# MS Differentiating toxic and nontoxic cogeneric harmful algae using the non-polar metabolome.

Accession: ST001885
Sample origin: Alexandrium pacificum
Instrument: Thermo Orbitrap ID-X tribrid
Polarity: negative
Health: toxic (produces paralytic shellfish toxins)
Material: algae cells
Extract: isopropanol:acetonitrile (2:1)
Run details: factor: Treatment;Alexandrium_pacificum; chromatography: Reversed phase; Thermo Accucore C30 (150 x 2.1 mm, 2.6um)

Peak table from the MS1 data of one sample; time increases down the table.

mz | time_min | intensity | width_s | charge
664.309 | 5.32 | 2.7e5 | 4 | -
1132.826 | 5.32 | 2.3e5 | 5 | 1
704.515 | 5.32 | 1.8e5 | 5 | -
1382.770 | 5.32 | 1.0e5 | 5 | -
1696.084 | 5.33 | 1.4e5 | 4 | 1
952.551 | 5.33 | 1.1e5 | 5 | -
801.565 | 5.34 | 2.5e5 | 4 | -
1069.666 | 5.34 | 1.6e5 | 3 | 1
1626.110 | 5.34 | 1.2e5 | 7 | -
1059.671 | 5.34 | 1.2e5 | 6 | 1
1517.057 | 5.34 | 1.2e5 | 3 | 1
884.564 | 5.35 | 5.6e5 | 6 | 1
1479.042 | 5.35 | 2.2e5 | 3 | 1
831.559 | 5.35 | 1.7e5 | 4 | 1
722.503 | 5.35 | 1.2e5 | 3 | -
598.497 | 5.35 | 1.1e5 | 5 | 1
687.614 | 5.35 | 1.1e5 | 3 | -
676.513 | 5.36 | 2.0e5 | 4 | 1
1356.011 | 5.36 | 1.9e5 | 6 | -
684.487 | 5.36 | 1.3e5 | 3 | -
844.607 | 5.36 | 1.2e5 | 4 | -
786.570 | 5.36 | 9.8e4 | 4 | -
787.552 | 5.37 | 4.4e5 | 4 | 1
775.558 | 5.37 | 3.2e5 | 6 | 1
667.515 | 5.37 | 2.8e5 | 5 | 1
605.587 | 5.37 | 1.5e5 | 19 | 1
1353.009 | 5.37 | 1.3e5 | 4 | -
614.517 | 5.37 | 1.2e5 | 4 | -
1382.010 | 5.37 | 1.2e5 | 4 | -
759.615 | 5.37 | 1.2e5 | 5 | 1
819.615 | 5.37 | 1.1e5 | 7 | -
879.636 | 5.37 | 1.0e5 | 6 | -
856.608 | 5.37 | 9.9e4 | 3 | -
905.652 | 5.38 | 5.1e5 | 5 | 1
560.481 | 5.38 | 1.6e5 | 5 | 1
796.503 | 5.38 | 1.5e5 | 4 | -
900.658 | 5.39 | 6.1e5 | 5 | 1
799.482 | 5.39 | 3.3e5 | 7 | -
779.652 | 5.39 | 9.9e4 | 7 | -
797.500 | 5.40 | 4.8e5 | 6 | 1
1354.005 | 5.40 | 4.0e5 | 5 | 1
1380.004 | 5.40 | 3.0e5 | 4 | 1
1121.934 | 5.40 | 2.9e5 | 4 | 1
691.515 | 5.40 | 2.8e5 | 7 | 1
694.524 | 5.40 | 2.0e5 | 4 | 1
580.531 | 5.40 | 1.5e5 | 3 | -
616.507 | 5.40 | 1.2e5 | 3 | -
527.433 | 5.40 | 1.2e5 | 4 | -
757.507 | 5.40 | 1.2e5 | 7 | -
765.589 | 5.40 | 1.1e5 | 6 | -
1037.511 | 5.41 | 1.9e5 | 4 | 1
991.506 | 5.41 | 1.8e5 | 5 | 1
507.443 | 5.41 | 1.5e5 | 4 | -
948.681 | 5.41 | 1.3e5 | 11 | 1
787.610 | 5.41 | 1.2e5 | 12 | -
1610.031 | 5.42 | 4.6e5 | 4 | 1
800.485 | 5.42 | 1.9e5 | 6 | 1
811.594 | 5.42 | 1.5e5 | 4 | 1
693.531 | 5.42 | 1.4e5 | 5 | 1
1019.662 | 5.42 | 1.3e5 | 12 | 1
869.561 | 5.43 | 2.9e5 | 7 | 1
255.233 | 5.43 | 1.9e5 | 5 | -
897.662 | 5.43 | 1.5e5 | 9 | 1
791.545 | 5.43 | 1.1e5 | 5 | 1
1007.865 | 5.43 | 3.8e5 | 4 | 1
947.678 | 5.43 | 2.4e5 | 9 | -
743.583 | 5.43 | 1.3e5 | 8 | -
509.459 | 5.43 | 1.3e5 | 6 | 1
1147.949 | 5.43 | 1.1e5 | 4 | 1
941.673 | 5.43 | 1.0e5 | 15 | -
453.395 | 5.43 | 1.0e5 | 6 | -
1015.688 | 5.43 | 1.0e5 | 13 | -
1352.028 | 5.44 | 6.3e5 | 4 | 1
1636.047 | 5.44 | 2.3e5 | 4 | 1
159.975 | 5.44 | 1.6e5 | 17 | -
1041.582 | 5.45 | 2.6e5 | 7 | 1
1674.389 | 5.45 | 1.4e5 | 3 | 1
1378.044 | 5.46 | 5.6e5 | 5 | 1
367.358 | 5.46 | 5.5e5 | 4 | 1
1033.881 | 5.46 | 5.1e5 | 4 | 1
467.284 | 5.46 | 3.2e5 | 6 | 1
735.589 | 5.46 | 2.2e5 | 5 | 1
1634.068 | 5.46 | 1.8e5 | 3 | 1
1380.021 | 5.46 | 1.8e5 | 4 | 1
995.663 | 5.46 | 1.5e5 | 13 | 1
1163.381 | 5.46 | 1.5e5 | 4 | 1
844.571 | 5.46 | 1.2e5 | 7 | -
577.520 | 5.46 | 1.2e5 | 11 | -
704.492 | 5.46 | 1.1e5 | 4 | -
887.626 | 5.46 | 1.0e5 | 4 | 1
825.498 | 5.47 | 3.8e5 | 7 | 1
858.595 | 5.47 | 1.7e5 | 5 | 1
717.615 | 5.49 | 5.0e5 | 6 | 1
761.605 | 5.49 | 1.8e5 | 5 | 1
1504.091 | 5.49 | 1.8e5 | 4 | 1
707.656 | 5.49 | 1.1e5 | 9 | 1
1406.037 | 5.50 | 1.7e5 | 5 | 1
719.656 | 5.50 | 1.6e5 | 14 | -
1619.041 | 5.50 | 1.5e5 | 3 | 1
1273.874 | 5.50 | 1.5e5 | 4 | 1
1041.704 | 5.50 | 1.1e5 | 6 | 1
1432.037 | 5.50 | 1.0e5 | 6 | 1
521.495 | 5.50 | 9.9e4 | 7 | -
827.539 | 5.51 | 5.5e5 | 5 | 1
248.961 | 5.51 | 2.6e5 | 6 | -
1630.137 | 5.51 | 9.7e4 | 3 | 1
880.579 | 5.52 | 2.5e5 | 4 | -
823.515 | 5.52 | 2.0e5 | 5 | 1
854.558 | 5.52 | 1.2e5 | 6 | 1
951.545 | 5.53 | 2.5e5 | 4 | -
595.542 | 5.53 | 2.1e5 | 7 | 1
858.548 | 5.55 | 1.2e5 | 6 | -
952.549 | 5.55 | 2.6e5 | 9 | 1
884.564 | 5.56 | 6.3e5 | 6 | 1
694.563 | 5.56 | 5.1e5 | 6 | 1
823.609 | 5.56 | 1.4e5 | 7 | -
799.582 | 5.57 | 2.6e5 | 5 | 1
867.569 | 5.57 | 1.1e5 | 3 | -
957.683 | 5.58 | 1.3e5 | 4 | 1
561.036 | 5.58 | 1.0e5 | 22 | -
691.500 | 5.59 | 4.9e5 | 5 | 1
697.468 | 5.59 | 4.0e5 | 4 | 1
719.594 | 5.59 | 3.8e5 | 5 | 1
970.545 | 5.59 | 3.6e5 | 4 | 1
759.578 | 5.59 | 1.3e5 | 5 | 1
856.607 | 5.59 | 1.2e5 | 4 | -
473.004 | 5.59 | 1.1e5 | 18 | -
696.471 | 5.59 | 1.0e5 | 3 | -
824.613 | 5.59 | 9.8e4 | 4 | -
745.610 | 5.60 | 3.5e5 | 4 | 1
585.473 | 5.60 | 3.4e5 | 3 | 1
1179.942 | 5.60 | 2.6e5 | 3 | 1
787.594 | 5.60 | 2.4e5 | 4 | 1
745.599 | 5.60 | 2.2e5 | 3 | -
645.495 | 5.60 | 2.1e5 | 4 | -
1152.946 | 5.60 | 1.8e5 | 3 | -
815.641 | 5.60 | 1.4e5 | 11 | 1
665.499 | 5.60 | 1.0e5 | 7 | -
757.563 | 5.61 | 1.0e5 | 7 | -
672.534 | 5.62 | 1.3e5 | 3 | -
1205.957 | 5.62 | 1.2e5 | 4 | 1
691.515 | 5.62 | 1.0e5 | 8 | -
674.503 | 5.63 | 1.9e5 | 5 | 1
1179.958 | 5.64 | 2.8e5 | 3 | 1
881.652 | 5.64 | 2.4e5 | 4 | 1
997.694 | 5.64 | 1.6e5 | 6 | 1
535.474 | 5.65 | 3.5e5 | 5 | 1
805.620 | 5.65 | 2.9e5 | 4 | 1
942.660 | 5.65 | 2.4e5 | 7 | 1
610.541 | 5.65 | 1.8e5 | 4 | -
733.610 | 5.65 | 1.7e5 | 5 | -
1860.380 | 5.66 | 3.6e5 | 4 | 1
998.551 | 5.66 | 2.7e5 | 6 | 1
1121.695 | 5.66 | 1.6e5 | 5 | 1
611.489 | 5.67 | 4.9e5 | 4 | 1
1205.974 | 5.67 | 2.8e5 | 4 | 1
987.490 | 5.67 | 1.6e5 | 4 | 1
1353.831 | 5.67 | 1.5e5 | 5 | -
991.688 | 5.67 | 1.4e5 | 11 | -
1015.976 | 5.67 | 1.3e5 | 6 | 1
1088.664 | 5.67 | 1.9e5 | 7 | 1
847.646 | 5.67 | 1.7e5 | 6 | 1
841.656 | 5.67 | 1.4e5 | 8 | 1
1231.973 | 5.67 | 1.3e5 | 5 | 1
1118.500 | 5.67 | 1.0e5 | 3 | -
737.536 | 5.68 | 3.1e5 | 4 | 1
759.626 | 5.68 | 2.3e5 | 4 | 1
691.552 | 5.68 | 2.0e5 | 5 | 1
750.550 | 5.68 | 1.3e5 | 9 | 1
705.677 | 5.68 | 1.2e5 | 6 | -
691.599 | 5.69 | 3.1e5 | 6 | 1
708.578 | 5.69 | 3.0e5 | 5 | 1
781.543 | 5.69 | 2.4e5 | 6 | 1
703.661 | 5.69 | 1.6e5 | 6 | 1
891.657 | 5.69 | 1.2e5 | 6 | 1
1006.002 | 5.70 | 6.5e5 | 6 | 1
515.472 | 5.70 | 4.5e5 | 4 | 1
1247.311 | 5.70 | 4.1e5 | 4 | -
595.542 | 5.70 | 4.0e5 | 4 | 1
751.584 | 5.70 | 3.8e5 | 3 | 1
745.578 | 5.70 | 3.6e5 | 4 | 1
727.507 | 5.70 | 1.8e5 | 4 | 1
1032.018 | 5.70 | 1.3e5 | 3 | -
849.577 | 5.70 | 1.1e5 | 4 | -
1248.311 | 5.71 | 5.2e5 | 3 | 1
663.630 | 5.71 | 3.1e5 | 4 | 1
593.487 | 5.71 | 3.0e5 | 4 | 1
807.578 | 5.71 | 2.7e5 | 4 | 1
687.520 | 5.71 | 1.6e5 | 4 | 1
542.491 | 5.71 | 1.5e5 | 4 | -
717.615 | 5.71 | 1.4e5 | 6 | -
547.399 | 5.71 | 1.1e5 | 4 | -
731.528 | 5.72 | 6.1e5 | 4 | 1
705.512 | 5.72 | 2.8e5 | 6 | 1
639.477 | 5.72 | 2.8e5 | 4 | 1
565.405 | 5.72 | 2.4e5 | 4 | 1
591.404 | 5.72 | 2.2e5 | 4 | 1
730.531 | 5.72 | 1.4e5 | 5 | -
677.492 | 5.72 | 1.4e5 | 2 | 1
564.408 | 5.72 | 1.0e5 | 3 | -
